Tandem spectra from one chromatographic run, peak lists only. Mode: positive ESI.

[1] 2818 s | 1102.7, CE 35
<mz>339.2 485.3 486.2 487.1 504.3 607.3 608.3 620.3 647.2 648.3 665.2 666.2 891.4 892.3 893.4 989.6 1044.3 1083.6 1084.6</mz>
<y>12 25 24 5 6 10 7 6 22 22 76 100 6 8 8 6 27 8 42</y>

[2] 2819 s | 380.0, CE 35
<mz>310.0 311.0 312.0</mz>
<y>7 26 100</y>

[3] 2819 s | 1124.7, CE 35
<mz>994.6 995.5 1037.6 1038.6 1065.5 1066.5 1067.6 1105.6 1106.6</mz>
<y>8 7 4 6 76 100 6 18 26</y>

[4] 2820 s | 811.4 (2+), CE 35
<mz>666.0 679.8 680.4 722.7 727.7 736.6 737.4 788.0 788.8 793.2 994.3 1065.4 1066.4 1164.4 1165.4 1221.5 1222.5</mz>
<y>25 34 37 16 5 100 13 13 4 7 4 11 7 21 14 12 9</y>

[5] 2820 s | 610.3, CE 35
<mz>195.1 236.1 365.2 366.3 368.2 397.2 398.2 436.1 448.1 449.2 577.3 578.3</mz>
<y>17 11 15 4 11 100 24 14 100 24 23 11</y>

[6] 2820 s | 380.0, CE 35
<mz>310.0 311.0 311.9</mz>
<y>10 35 100</y>

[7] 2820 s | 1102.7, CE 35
<mz>339.1 391.2 485.3 486.3 487.4 505.2 514.3 598.4 607.2 608.2 647.3 648.3 665.2 666.3 892.6 893.3 989.4 1043.3 1044.3 1074.2 1084.0 1084.7</mz>
<y>7 5 21 27 7 5 6 4 9 9 28 25 100 94 9 6 8 4 29 5 12 34</y>

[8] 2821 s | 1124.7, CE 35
<mz>994.5 995.5 1038.6 1065.5 1066.5 1067.5 1096.5 1105.6 1106.5</mz>
<y>7 8 6 60 100 7 4 12 27</y>

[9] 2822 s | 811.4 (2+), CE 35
<mz>665.8 666.5 680.0 680.9 722.6 723.5 727.9 736.6 737.4 788.1 789.0 793.6 994.3 1065.4 1066.4 1164.5 1165.5 1221.5 1222.5</mz>
<y>13 13 63 17 17 4 5 100 16 14 4 7 6 9 6 19 14 9 8</y>

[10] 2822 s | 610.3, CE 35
<mz>195.1 236.2 365.2 366.3 368.2 397.2 398.3 436.2 448.2 449.2 577.2 578.3 592.2</mz>
<y>17 9 13 5 12 92 25 12 100 20 22 9 4</y>

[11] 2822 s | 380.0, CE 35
<mz>310.2 311.2 312.0</mz>
<y>14 50 100</y>

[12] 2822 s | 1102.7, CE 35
<mz>339.2 340.2 485.2 486.2 504.2 505.3 607.1 608.3 647.2 648.3 665.2 666.2 892.2 893.3 971.3 989.3 1043.4 1044.3 1084.6</mz>
<y>7 5 14 24 7 6 11 19 19 23 81 100 7 8 5 5 5 31 38</y>

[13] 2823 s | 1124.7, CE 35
<mz>994.6 995.6 1038.6 1065.5 1066.6 1067.5 1105.6 1106.6</mz>
<y>6 9 6 57 100 6 11 25</y>

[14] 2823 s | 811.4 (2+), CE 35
<mz>538.2 666.0 667.0 680.0 680.9 722.6 723.6 728.1 736.2 737.0 788.1 789.0 793.1 794.1 994.4 995.4 1065.4 1066.4 1164.5 1165.5 1166.6 1221.5 1222.5 1223.6</mz>
<y>6 36 6 100 15 24 5 10 65 94 20 5 10 5 6 5 13 8 30 18 6 14 10 5</y>

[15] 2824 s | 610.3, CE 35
<mz>195.1 236.2 365.2 366.3 368.1 397.2 398.3 436.2 448.2 449.2 577.2 578.3</mz>
<y>17 8 15 5 11 98 21 12 100 18 22 8</y>

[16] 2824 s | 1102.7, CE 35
<mz>339.1 340.2 391.3 485.3 486.3 487.2 504.2 536.2 537.2 607.2 608.2 647.2 648.3 665.2 666.3 875.3 892.4 893.4 971.3 989.3 1043.8 1044.5 1083.6 1084.6</mz>
<y>8 6 9 21 21 6 6 6 4 13 9 21 32 78 100 4 9 7 4 6 11 18 5 41</y>

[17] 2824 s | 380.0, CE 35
<mz>310.0 311.0 311.9</mz>
<y>9 33 100</y>

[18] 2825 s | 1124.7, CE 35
<mz>994.5 995.6 1038.6 1065.5 1066.5 1067.5 1105.6 1106.6</mz>
<y>5 8 8 53 100 8 13 26</y>

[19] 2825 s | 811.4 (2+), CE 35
<mz>308.3 665.8 666.5 679.7 680.5 722.6 723.5 727.6 728.5 736.2 737.0 787.8 788.4 789.0 793.1 794.0 994.4 1065.4 1066.4 1164.4 1165.4 1166.4 1221.5 1222.4 1223.5</mz>
<y>4 13 21 50 73 22 5 9 7 65 100 10 13 5 8 6 5 11 11 19 22 6 14 11 5</y>

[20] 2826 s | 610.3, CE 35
<mz>195.2 236.1 365.2 366.2 368.1 397.2 398.2 436.1 448.2 449.3 577.2 578.2</mz>
<y>19 8 14 6 11 99 25 13 100 24 24 9</y>

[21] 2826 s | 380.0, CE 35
<mz>310.0 311.0 311.9</mz>
<y>8 27 100</y>

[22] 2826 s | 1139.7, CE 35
<mz>1010.4 1081.5 1082.5 1121.5</mz>
<y>5 100 10 37</y>

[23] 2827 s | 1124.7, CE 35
<mz>995.6 1038.6 1065.5 1066.5 1067.6 1105.7 1106.6</mz>
<y>9 6 31 100 8 9 24</y>

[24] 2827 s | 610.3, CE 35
<mz>195.1 236.2 365.2 366.2 368.1 397.2 398.2 436.2 448.2 449.2 577.2 578.2</mz>
<y>17 9 14 4 12 94 25 12 100 24 23 8</y>

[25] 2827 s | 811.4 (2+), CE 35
<mz>666.1 680.0 681.0 722.6 723.3 727.7 736.6 737.5 787.8 788.5 793.2 794.0 994.3 1065.4 1066.4 1164.4 1165.4 1166.4 1221.5 1222.6</mz>
<y>21 67 10 14 4 5 100 18 6 9 5 6 5 9 6 17 15 4 10 7</y>

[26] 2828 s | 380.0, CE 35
<mz>310.1 311.0 311.9</mz>
<y>12 31 100</y>

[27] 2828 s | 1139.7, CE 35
<mz>1010.5 1053.5 1081.5 1082.5 1121.6</mz>
<y>5 5 100 9 39</y>

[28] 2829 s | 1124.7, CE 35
<mz>864.5 994.5 995.5 1038.6 1065.7 1066.6 1067.5 1105.6 1106.6</mz>
<y>4 4 9 7 48 100 8 8 29</y>

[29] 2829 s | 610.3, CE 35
<mz>195.2 236.2 365.2 366.2 368.2 397.2 398.2 436.2 448.2 449.2 577.2 578.3</mz>
<y>19 9 13 5 11 98 21 11 100 20 23 9</y>

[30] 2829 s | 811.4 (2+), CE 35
<mz>308.3 666.1 666.9 680.1 680.8 681.4 722.7 727.5 728.4 736.3 737.0 787.8 788.6 793.2 794.1 994.5 995.5 1065.4 1066.4 1164.5 1165.5 1166.6 1221.5 1222.5</mz>
<y>5 33 6 100 19 6 31 6 6 73 95 13 12 13 7 5 6 10 9 31 23 7 12 12</y>

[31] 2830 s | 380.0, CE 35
<mz>310.0 311.1 311.9</mz>
<y>10 46 100</y>

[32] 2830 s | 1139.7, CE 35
<mz>1010.4 1053.4 1081.5 1082.5 1121.5</mz>
<y>5 4 100 9 35</y>

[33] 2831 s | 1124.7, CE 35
<mz>994.5 995.5 1038.6 1065.5 1066.6 1067.6 1105.6 1106.6</mz>
<y>6 8 7 75 100 5 16 26</y>

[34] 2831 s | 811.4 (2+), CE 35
<mz>665.8 666.5 680.1 681.0 722.4 723.1 727.6 728.5 736.3 737.0 787.8 788.7 793.0 793.9 994.5 995.5 1065.4 1066.4 1164.4 1165.5 1166.6 1221.4 1222.4 1223.5</mz>
<y>15 18 100 15 9 20 8 5 66 84 11 17 7 5 6 4 14 9 23 20 5 11 12 4</y>

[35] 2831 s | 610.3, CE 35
<mz>195.1 236.1 365.2 366.3 368.1 397.2 398.3 436.2 448.1 449.2 577.2 578.3</mz>
<y>17 9 15 5 11 100 25 11 98 24 23 8</y>

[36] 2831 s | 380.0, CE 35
<mz>310.1 311.2 312.0</mz>
<y>13 45 100</y>

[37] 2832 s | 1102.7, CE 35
<mz>339.0 340.2 485.2 486.2 487.3 504.3 505.4 514.2 536.3 607.1 608.3 647.3 648.4 665.2 666.2 892.3 893.3 989.1 1044.2 1084.5</mz>
<y>11 4 14 18 7 5 4 8 6 10 10 19 36 84 100 10 6 4 30 39</y>

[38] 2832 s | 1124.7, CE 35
<mz>995.5 1038.5 1065.6 1066.5 1067.5 1105.6 1106.6</mz>
<y>8 6 45 100 8 10 26</y>

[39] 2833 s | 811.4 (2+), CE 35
<mz>308.3 666.1 667.0 679.8 680.4 681.0 722.6 723.4 728.0 736.3 736.9 737.8 787.8 788.5 793.2 794.1 994.3 995.4 1065.4 1066.4 1164.5 1165.4 1166.5 1221.4 1222.4 1223.5</mz>
<y>8 36 11 63 53 20 33 7 10 100 100 5 11 18 12 7 7 5 18 14 39 26 9 15 13 5</y>

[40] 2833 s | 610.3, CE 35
<mz>195.1 236.1 365.2 366.2 368.1 397.2 398.2 436.1 448.1 449.1 577.2 578.3</mz>
<y>19 8 15 6 10 95 26 16 100 21 21 10</y>

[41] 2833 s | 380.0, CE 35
<mz>310.0 311.0 312.0</mz>
<y>8 26 100</y>

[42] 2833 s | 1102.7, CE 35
<mz>339.2 391.2 485.3 486.3 487.3 504.2 505.2 537.0 599.1 607.2 608.3 647.3 648.3 665.2 666.3 745.7 746.4 892.5 893.4 971.0 989.5 1044.4 1083.6 1084.6</mz>
<y>12 5 18 25 9 10 4 4 7 6 10 24 28 83 100 6 6 6 6 5 7 25 6 34</y>

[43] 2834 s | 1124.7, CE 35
<mz>995.5 1038.6 1065.6 1066.5 1067.7 1105.7 1106.6</mz>
<y>7 6 30 100 9 7 26</y>

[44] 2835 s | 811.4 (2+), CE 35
<mz>665.8 666.5 680.1 681.0 722.6 727.7 736.6 737.5 788.1 793.2 794.0 994.3 1065.4 1066.4 1164.5 1165.5 1166.5 1221.4 1222.4</mz>
<y>10 15 64 13 15 7 100 18 17 5 4 5 9 6 16 13 4 11 9</y>

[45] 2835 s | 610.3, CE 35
<mz>195.2 236.2 365.2 366.2 368.2 397.2 398.2 436.2 448.2 449.2 577.3 578.4</mz>
<y>16 9 14 5 11 97 23 13 100 23 24 7</y>

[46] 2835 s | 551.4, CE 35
<mz>175.2 181.0 187.1 197.2 201.4 209.3 211.2 223.3 225.1 239.1 263.2 275.3 291.2 329.5 331.3 373.4 387.5 389.6 399.4 411.4 422.6 429.3 457.1 467.4 491.8 494.8 495.5 533.4</mz>
<y>25 20 30 27 24 20 28 27 40 19 28 24 24 23 29 20 24 33 33 58 28 25 22 20 22 90 27 100</y>

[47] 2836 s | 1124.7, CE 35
<mz>995.5 1038.6 1065.7 1066.6 1067.7 1105.7 1106.6</mz>
<y>9 5 29 100 7 6 27</y>

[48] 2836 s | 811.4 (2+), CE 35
<mz>666.1 667.0 679.8 680.5 722.6 723.6 727.6 736.6 737.4 788.1 788.8 793.1 793.8 994.3 1065.4 1066.5 1164.5 1165.5 1221.5 1222.5</mz>
<y>22 5 30 47 17 4 4 100 13 13 4 6 5 5 9 5 18 14 9 9</y>

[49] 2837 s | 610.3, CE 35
<mz>195.1 236.2 365.3 366.2 368.1 397.2 398.2 436.1 448.2 449.2 577.2 578.3</mz>
<y>16 9 12 4 11 100 22 13 94 21 25 8</y>

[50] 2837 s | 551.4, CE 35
<mz>166.3 173.1 175.3 183.2 185.2 197.2 269.3 279.3 319.5 333.4 357.4 359.3 385.5 390.2 397.2 399.6 411.3 429.3 438.1 453.1 457.3 467.7 477.4 494.9 495.7 508.4 533.5 536.7</mz>
<y>17 22 18 21 29 24 17 19 21 25 17 21 20 21 44 19 64 19 28 41 29 20 19 65 17 28 100 26</y>

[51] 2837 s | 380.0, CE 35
<mz>310.0 311.1 311.9</mz>
<y>9 38 100</y>

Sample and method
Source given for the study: Spinacia oleracea
Instrument: LTQ-FT (Thermo Fisher Scientific)
Run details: cultivar: Kurohaminstarland; treatment: UV cut film; organism: Spinacia oleracea; tissue: leaf
Repository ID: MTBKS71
